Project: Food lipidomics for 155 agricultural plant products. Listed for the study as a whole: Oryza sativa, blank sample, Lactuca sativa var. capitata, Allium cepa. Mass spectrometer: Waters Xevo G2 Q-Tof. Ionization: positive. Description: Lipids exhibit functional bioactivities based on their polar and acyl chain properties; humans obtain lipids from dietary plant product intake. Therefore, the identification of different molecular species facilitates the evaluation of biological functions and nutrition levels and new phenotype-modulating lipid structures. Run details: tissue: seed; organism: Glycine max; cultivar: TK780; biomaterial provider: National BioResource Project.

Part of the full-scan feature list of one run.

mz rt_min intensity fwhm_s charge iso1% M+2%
898.1387 8.23 2.0e5 11 2 55 -
899.1270 8.23 1.5e5 11 - - -
898.3824 8.23 7.7e4 11 - - -
900.1104 8.23 7.5e4 11 - - -
897.4031 8.23 7.3e4 13 2 105 -
897.3411 8.23 2.9e4 6 - - -
900.5989 8.23 2.9e4 6 - - -
880.7386 8.23 4.9e3 13 1 24 -
937.7951 8.27 9.0e4 13 1 71 22
896.9117 8.27 3.7e4 11 - - -
987.6426 8.27 8.7e3 13 1 52 16
1012.8512 8.27 7.3e3 13 1 68 23
985.6498 8.27 7.0e3 6 - - -
897.2303 8.27 3.8e3 9 - - -
895.6846 8.27 3.0e3 15 - - -
832.7388 8.30 1.3e4 6 - - -
1026.8661 8.30 3.7e3 13 1 85 -
966.8108 8.30 3.6e3 13 1 80 -
820.7368 8.34 1.4e5 9 1 53 -
858.7535 8.34 1.0e5 9 1 57 18
948.8641 8.34 4.1e3 9 - - -
391.2831 8.34 3.2e3 11 - - -
884.7682 8.38 2.7e5 9 1 61 20
922.7842 8.38 9.8e4 9 - - -
924.7919 8.38 2.3e4 9 1 64 40
920.8245 8.38 1.0e4 13 1 77 -
974.8727 8.38 3.5e3 11 1 64 -
895.7493 8.38 3.4e3 11 - - -
846.7522 8.41 6.5e5 8 1 58 19
910.7832 8.41 4.1e4 6 1 65 22
972.8449 8.41 4.6e3 8 - - -
988.8521 8.45 6.9e3 13 - - -
873.9934 8.45 4.8e3 11 - - -
1002.8760 8.45 4.2e3 20 - - -
964.6404 8.45 3.6e3 9 - - -
942.8044 8.45 3.4e3 26 - - -
872.7699 8.48 6.1e6 9 1 76 26
913.7951 8.48 8.8e4 9 1 68 23
1002.8595 8.48 3.7e3 11 - - -
599.5043 8.52 2.6e3 11 - - -
898.7838 8.56 6.9e6 13 1 78 27
899.1554 8.56 2.3e5 9 1 84 61
900.3971 8.56 7.0e4 7 - - -
901.3827 8.56 6.8e4 7 - - -
834.7462 8.56 6.1e3 13 - - -
900.8974 8.60 1.2e5 9 - - -
939.8091 8.60 9.4e4 11 1 63 22
899.9234 8.60 7.8e4 9 - - -
902.1260 8.60 7.1e4 9 - - -
898.9269 8.60 3.7e4 11 - - -
899.0317 8.60 9.5e3 13 - - -
898.4150 8.60 5.5e3 13 - - -
899.2497 8.60 4.7e3 9 1 28 -
1028.8825 8.60 4.0e3 13 1 93 36
989.6552 8.63 7.3e3 11 1 45 -
1014.8647 8.63 6.5e3 13 1 66 -
987.6580 8.63 5.6e3 13 1 66 -
968.8234 8.63 4.6e3 11 - - -
900.0242 8.63 3.2e3 15 - - -
860.7670 8.67 5.9e4 13 1 59 -
822.7522 8.67 3.7e4 8 - - -
946.8381 8.67 2.7e3 10 - - -
924.7983 8.70 2.6e5 8 1 68 25
972.8528 8.70 1.3e4 8 - - -
966.8282 8.70 4.7e3 18 - - -
903.7347 8.70 4.7e3 18 - - -
863.7783 8.70 3.6e3 13 1 35 -
886.7826 8.73 3.5e5 11 1 60 20
889.7937 8.73 7.8e4 11 1 59 18
848.7670 8.77 3.9e6 9 1 61 18
912.7982 8.77 5.3e4 9 1 68 22
849.0811 8.77 1.2e4 7 - - -
575.5022 8.77 5.2e3 9 - - -
874.7834 8.85 5.1e6 9 1 70 22
876.1408 8.85 1.1e5 15 - - -
875.6631 8.85 9.0e4 11 - - -
915.8090 8.85 7.4e4 9 1 63 19
877.1184 8.85 7.1e4 7 - - -
990.8670 8.85 5.3e3 9 - - -
965.6574 8.85 3.9e3 11 - - -
1004.8839 8.85 3.5e3 9 - - -
875.2383 8.85 2.8e3 9 - - -
900.7985 8.92 5.2e6 13 1 72 23
901.0313 8.92 5.9e3 13 3 162 -
836.7624 8.92 3.3e3 16 1 45 -
883.7843 8.92 2.8e3 13 - - -
901.2593 8.92 2.7e3 13 - - -
901.1714 8.95 1.4e5 9 2 59 -
902.1704 8.95 1.2e5 11 2 56 -
903.1591 8.95 8.8e4 11 - - -
941.8239 8.95 8.6e4 13 1 68 22
902.9127 8.95 8.6e4 9 - - -
904.1445 8.95 3.9e4 9 - - -
902.4127 8.95 3.3e4 9 - - -
903.3994 8.95 3.3e4 9 - - -
900.9402 8.95 3.3e4 9 2 104 -
901.8983 8.95 2.0e4 11 - - -
903.6599 8.95 1.9e4 9 - - -
904.3842 8.95 1.8e4 9 - - -
900.4705 8.95 8.9e3 11 - - -
